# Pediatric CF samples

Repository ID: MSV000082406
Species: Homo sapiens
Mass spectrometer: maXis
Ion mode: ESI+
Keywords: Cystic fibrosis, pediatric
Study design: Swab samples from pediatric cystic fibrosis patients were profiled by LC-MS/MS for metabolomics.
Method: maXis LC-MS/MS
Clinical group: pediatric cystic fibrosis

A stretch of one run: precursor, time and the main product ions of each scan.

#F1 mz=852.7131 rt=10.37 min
#mass, RA
283.2619, 1000
852.7125, 293
284.2639, 234
849.6974, 119
850.7079, 96
127.1525, 54
226.9534, 53
415.2519, 45
565.4278, 44
306.2408, 42

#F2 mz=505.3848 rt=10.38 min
#mass, RA
505.3867, 1000
503.3731, 70
105.0040, 46
503.4128, 45
131.0856, 41
184.8915, 41
210.9340, 39
165.0027, 36
276.0775, 35
90.9798, 34

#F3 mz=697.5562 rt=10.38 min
#mass, RA
697.5592, 1000
695.5395, 652
209.1148, 80
695.6262, 61
262.2471, 52
280.2600, 42
219.0590, 37
630.5532, 36
417.2695, 32
381.1151, 31

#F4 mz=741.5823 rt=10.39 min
#mass, RA
741.5795, 1000
739.5698, 600
739.5012, 127
337.1031, 94
738.5461, 85
177.1103, 55
309.2759, 51
233.1719, 46
217.0739, 43
99.0423, 43

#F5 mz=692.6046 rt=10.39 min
#mass, RA
283.2606, 1000
195.1239, 757
325.2748, 705
323.2572, 630
307.2606, 342
689.4980, 284
177.1097, 282
311.2938, 262
377.3278, 237
305.2487, 225

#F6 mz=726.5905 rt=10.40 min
#mass, RA
726.5912, 1000
409.2707, 123
438.2867, 117
293.2100, 116
199.1671, 113
447.2914, 110
505.3349, 103
679.4648, 97
389.2462, 97
563.3807, 95

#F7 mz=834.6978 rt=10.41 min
#mass, RA
309.2767, 1000
834.7061, 337
310.2822, 262
337.1069, 153
365.1361, 117
519.3594, 115
831.5823, 103
831.6758, 102
831.6304, 99
311.2872, 93

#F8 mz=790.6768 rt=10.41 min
#mass, RA
309.2785, 1000
311.2921, 484
790.6787, 372
310.2808, 336
337.1053, 320
307.2623, 222
787.5853, 206
365.1357, 172
312.2977, 142
788.6057, 134

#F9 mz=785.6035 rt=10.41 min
#mass, RA
785.6082, 1000
783.5942, 593
337.1048, 360
473.3569, 345
782.5740, 270
783.8890, 269
309.2808, 230
474.3642, 230
783.6592, 199
409.7713, 180

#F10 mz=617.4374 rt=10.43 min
#mass, RA
617.4379, 1000
333.1656, 125
283.2612, 115
615.4570, 107
311.2979, 76
615.4056, 58
309.2716, 51
331.1537, 44
337.0972, 40
334.1663, 40

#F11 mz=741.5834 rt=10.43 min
#mass, RA
741.5815, 1000
739.5660, 376
309.2783, 80
738.5656, 75
337.1043, 50
677.4344, 46
738.4831, 42
323.2093, 40
191.1045, 36
239.1476, 33

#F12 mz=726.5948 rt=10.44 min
#mass, RA
726.5943, 1000
447.2892, 269
199.1673, 236
679.4570, 178
283.2632, 160
496.3322, 154
409.2625, 134
438.2906, 128
563.3779, 122
438.7832, 120

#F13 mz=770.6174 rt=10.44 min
#mass, RA
770.6160, 1000
199.1656, 203
283.2700, 189
337.1064, 148
293.2111, 127
767.5461, 127
284.2613, 108
768.5579, 100
260.2331, 96
767.6099, 92

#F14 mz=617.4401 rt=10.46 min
#mass, RA
617.4431, 1000
283.2623, 440
333.1613, 214
615.4189, 206
269.2437, 193
615.4509, 178
311.2884, 176
319.2218, 144
152.1106, 120
193.1953, 114

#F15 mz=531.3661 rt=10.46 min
#mass, RA
531.3624, 1000
185.1488, 195
151.0372, 152
529.4227, 111
261.1597, 100
189.1203, 93
189.1583, 83
191.1444, 74
378.3085, 73
235.2165, 73

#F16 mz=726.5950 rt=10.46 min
#mass, RA
726.5892, 1000
467.3096, 134
447.2953, 134
117.0928, 114
389.2491, 105
199.1723, 104
438.2901, 103
351.7249, 102
621.4232, 87
496.3301, 82

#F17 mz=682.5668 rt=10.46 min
#mass, RA
365.1341, 1000
682.5671, 433
337.1051, 392
366.1405, 343
199.1693, 152
338.1042, 149
367.1387, 70
679.5420, 69
133.0879, 51
680.5671, 37

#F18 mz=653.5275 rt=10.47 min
#mass, RA
337.1030, 1000
653.5290, 391
651.5143, 303
338.1059, 262
339.1100, 69

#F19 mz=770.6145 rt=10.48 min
#mass, RA
770.6237, 1000
283.2635, 141
284.2599, 134
227.1931, 76
423.3690, 75
285.2709, 73
768.6541, 70
261.2214, 69
199.1667, 64
365.1294, 62

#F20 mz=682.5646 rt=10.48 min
#mass, RA
365.1360, 1000
682.5655, 446
337.1023, 412
366.1392, 399
338.1067, 167
367.1365, 63
199.1690, 56
679.5361, 37
368.1434, 33
135.1150, 29

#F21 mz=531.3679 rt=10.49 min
#mass, RA
531.3650, 1000
185.1529, 459
375.2862, 84
529.3694, 82
515.3798, 75
325.2882, 69
137.1322, 66
417.2944, 64
179.1766, 61
234.1163, 59

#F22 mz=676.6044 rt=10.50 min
#mass, RA
365.1335, 1000
283.2605, 826
337.1035, 455
366.1390, 138
284.2649, 123
338.1053, 41
285.2698, 25
674.4797, 24
267.1201, 23
673.4858, 23

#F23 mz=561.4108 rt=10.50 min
#mass, RA
561.4120, 1000
559.5148, 355
255.2315, 118
124.0868, 90
337.0938, 82
269.2458, 79
559.4207, 76
311.2996, 70
287.1716, 55
303.1953, 55

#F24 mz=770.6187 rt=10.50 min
#mass, RA
770.6148, 1000
337.1057, 154
199.1651, 150
284.2684, 143
285.2612, 80
768.5977, 76
283.2586, 71
260.2319, 64
227.2003, 50
175.1333, 49

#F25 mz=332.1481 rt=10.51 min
#mass, RA
149.0594, 1000
105.0341, 941
150.0616, 103
106.0366, 83
149.0265, 25
109.0625, 24
248.1965, 22
258.0997, 21

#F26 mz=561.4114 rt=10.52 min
#mass, RA
561.4123, 1000
559.5187, 406
255.2304, 135
559.4361, 99
559.3882, 82
184.8923, 78
124.0849, 76
275.1200, 76
302.1811, 75
303.1859, 71

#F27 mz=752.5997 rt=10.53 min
#mass, RA
311.2903, 1000
752.6042, 905
227.2007, 821
312.2945, 512
750.5498, 444
228.2045, 270
617.4063, 248
179.1113, 219
308.2686, 219
309.2790, 206

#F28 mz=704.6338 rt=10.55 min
#mass, RA
365.1344, 1000
309.2752, 250
311.2906, 243
283.2647, 112
701.4904, 110
366.1347, 98
417.2268, 58
312.2979, 53
701.5545, 49
310.2877, 45

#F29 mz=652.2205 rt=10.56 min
#mass, RA
337.1023, 1000
338.1074, 196
339.1072, 27

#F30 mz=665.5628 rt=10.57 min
#mass, RA
665.5615, 1000
663.5503, 251
663.4628, 182
663.5094, 163
365.1371, 110
311.2907, 97
313.2975, 87
312.2895, 72
662.5115, 71
155.0650, 68

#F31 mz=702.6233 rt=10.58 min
#mass, RA
309.2759, 1000
311.2927, 475
365.1346, 267
310.2895, 214
417.2191, 135
307.2574, 117
699.4773, 117
312.2933, 91
699.5632, 87
149.1328, 58

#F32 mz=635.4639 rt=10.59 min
#mass, RA
211.0929, 1000
617.4543, 934
635.4626, 689
618.4599, 513
283.2600, 460
199.1686, 289
633.4345, 251
633.5002, 212
284.2633, 195
191.1766, 127

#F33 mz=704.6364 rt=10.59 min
#mass, RA
365.1342, 1000
309.2766, 429
311.2912, 263
366.1392, 99
701.4989, 81
702.4965, 80
310.2790, 79
337.1031, 50
307.2591, 43
417.2217, 41

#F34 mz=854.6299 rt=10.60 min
#mass, RA
854.6320, 1000
283.2626, 561
284.2678, 223
307.2650, 219
852.7061, 212
852.6354, 170
850.6841, 121
337.1075, 117
308.2564, 117
327.2083, 108

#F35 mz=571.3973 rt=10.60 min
#mass, RA
315.1540, 1000
309.2785, 297
571.4057, 282
283.2654, 260
569.4551, 208
289.1444, 208
192.1194, 191
337.1000, 137
267.1733, 136
149.0875, 125

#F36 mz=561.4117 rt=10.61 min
#mass, RA
561.4116, 1000
559.5159, 207
559.3995, 46
227.1971, 22
337.1018, 21
275.1212, 21
133.0880, 18
310.3163, 17
255.2333, 17
543.4011, 16

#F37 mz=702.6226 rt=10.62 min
#mass, RA
309.2793, 1000
311.2938, 865
310.2800, 446
365.1360, 438
699.5688, 225
307.2633, 216
312.2972, 103
417.2210, 102
699.5082, 102
698.5484, 94

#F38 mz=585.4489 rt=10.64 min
#mass, RA
411.3597, 1000
412.3664, 287
397.3439, 264
227.1996, 245
282.2709, 90
303.1599, 83
267.1580, 75
398.3578, 73
413.3675, 62
583.4645, 62

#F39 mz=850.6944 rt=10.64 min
#mass, RA
307.2617, 1000
283.2593, 550
308.2632, 318
850.6908, 279
133.0860, 186
323.2591, 178
177.1132, 147
309.2763, 130
284.2665, 122
848.6708, 117

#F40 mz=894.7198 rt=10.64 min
#mass, RA
307.2594, 1000
283.2647, 345
894.7104, 177
308.2632, 147
323.2571, 144
233.1697, 142
309.2716, 133
333.2727, 111
365.1355, 84
892.7227, 83

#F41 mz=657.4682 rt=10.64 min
#mass, RA
654.5353, 1000
311.2945, 843
657.4753, 839
655.5331, 517
401.2280, 494
309.2827, 381
655.4826, 267
653.5275, 249
312.2903, 160
412.3675, 142

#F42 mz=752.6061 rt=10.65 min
#mass, RA
752.6008, 1000
311.2907, 435
312.3007, 225
750.5383, 224
613.4820, 205
749.5588, 192
337.1046, 187
177.1132, 167
423.3557, 165
309.2438, 140

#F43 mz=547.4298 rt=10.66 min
#mass, RA
547.4335, 1000
261.1444, 891
319.2278, 661
199.1672, 630
337.0999, 395
545.4372, 343
545.3622, 261
263.1563, 254
321.2395, 237
137.0966, 196

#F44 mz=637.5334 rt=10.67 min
#mass, RA
637.5355, 1000
199.1690, 401
337.1043, 141
571.4271, 135
635.4797, 131
635.5143, 127
635.4355, 94
343.2187, 93
211.0943, 91
284.2635, 78

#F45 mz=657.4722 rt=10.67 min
#mass, RA
401.2287, 1000
654.5335, 851
311.2915, 527
402.2330, 302
655.5370, 289
411.3586, 277
655.4838, 276
233.0786, 246
309.2691, 169
338.1012, 116

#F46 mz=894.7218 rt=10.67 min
#mass, RA
307.2625, 1000
894.7314, 238
308.2675, 212
283.2615, 159
309.2787, 146
323.2516, 144
284.2728, 143
365.1468, 135
549.4464, 111
127.1485, 111

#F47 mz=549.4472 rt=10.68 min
#mass, RA
549.4471, 1000
337.1063, 381
199.1695, 338
547.4325, 165
321.2444, 149
319.2275, 125
291.1909, 123
235.1285, 113
547.3829, 89
200.1704, 84

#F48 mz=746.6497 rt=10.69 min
#mass, RA
309.2771, 1000
311.2934, 424
310.2824, 222
743.5527, 127
744.5622, 107
746.6562, 102
323.2521, 91
337.1037, 61
312.3028, 59
678.4787, 45

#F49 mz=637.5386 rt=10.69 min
#mass, RA
637.5394, 1000
199.1674, 251
325.1975, 158
635.4607, 129
635.5256, 108
200.1779, 106
283.2633, 101
227.2009, 96
226.9505, 92
295.2046, 89

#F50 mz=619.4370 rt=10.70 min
#mass, RA
617.4413, 1000
283.2596, 398
195.0953, 306
305.2069, 264
617.5268, 253
269.2500, 239
227.2000, 213
116.0958, 189
361.2073, 178
210.1104, 158

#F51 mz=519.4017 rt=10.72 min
#mass, RA
519.4011, 1000
323.2912, 221
233.1198, 134
517.3898, 108
517.3510, 105
123.1206, 97
155.1820, 92
517.4831, 90
82.9454, 85
136.0840, 84

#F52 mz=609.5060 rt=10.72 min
#mass, RA
607.4832, 1000
609.5086, 795
447.2971, 213
293.1701, 169
365.1306, 138
245.1531, 128
295.1527, 123
105.0690, 113
175.1078, 98
169.0856, 97

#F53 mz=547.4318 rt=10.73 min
#mass, RA
547.4312, 1000
319.2262, 381
199.1691, 276
337.1033, 194
291.1929, 135
283.2593, 133
545.4110, 130
320.2200, 123
338.1053, 88
284.2729, 81

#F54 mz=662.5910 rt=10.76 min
#mass, RA
311.2925, 1000
283.2613, 939
307.2574, 164
312.2984, 158
309.2789, 146
284.2647, 142
255.2301, 130
660.4854, 121
659.4791, 105
313.2967, 85

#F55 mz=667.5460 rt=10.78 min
#mass, RA
667.5491, 1000
665.5652, 929
284.2613, 106
365.1402, 74
664.5554, 73
309.2712, 66
255.1242, 61
601.4608, 59
383.3188, 54
267.1243, 49

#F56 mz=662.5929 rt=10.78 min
#mass, RA
283.2618, 1000
311.2913, 633
255.2318, 195
660.4984, 138
309.2711, 135
659.4797, 131
284.2617, 107
312.2956, 104
310.2809, 73
223.0889, 60

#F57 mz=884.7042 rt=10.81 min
#mass, RA
227.1992, 1000
884.6954, 294
228.2076, 132
881.6829, 111
447.3362, 73
706.6336, 62
880.7399, 62
881.7498, 57
359.2772, 55
880.6357, 53

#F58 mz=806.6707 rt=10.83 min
#mass, RA
307.2616, 1000
283.2619, 724
323.2560, 237
308.2656, 159
309.2795, 151
324.2568, 115
804.6449, 105
133.0858, 95
327.2899, 74
337.1058, 73

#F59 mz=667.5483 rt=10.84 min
#mass, RA
667.5507, 1000
665.5671, 918
664.5476, 115
283.2621, 114
89.0605, 109
430.3323, 104
311.2926, 100
366.1408, 84
99.0436, 83
429.3284, 79

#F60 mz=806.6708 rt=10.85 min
#mass, RA
307.2614, 1000
283.2614, 623
323.2578, 411
308.2654, 355
284.2654, 139
309.2755, 139
804.6572, 107
806.6687, 106
263.2411, 80
365.1311, 75
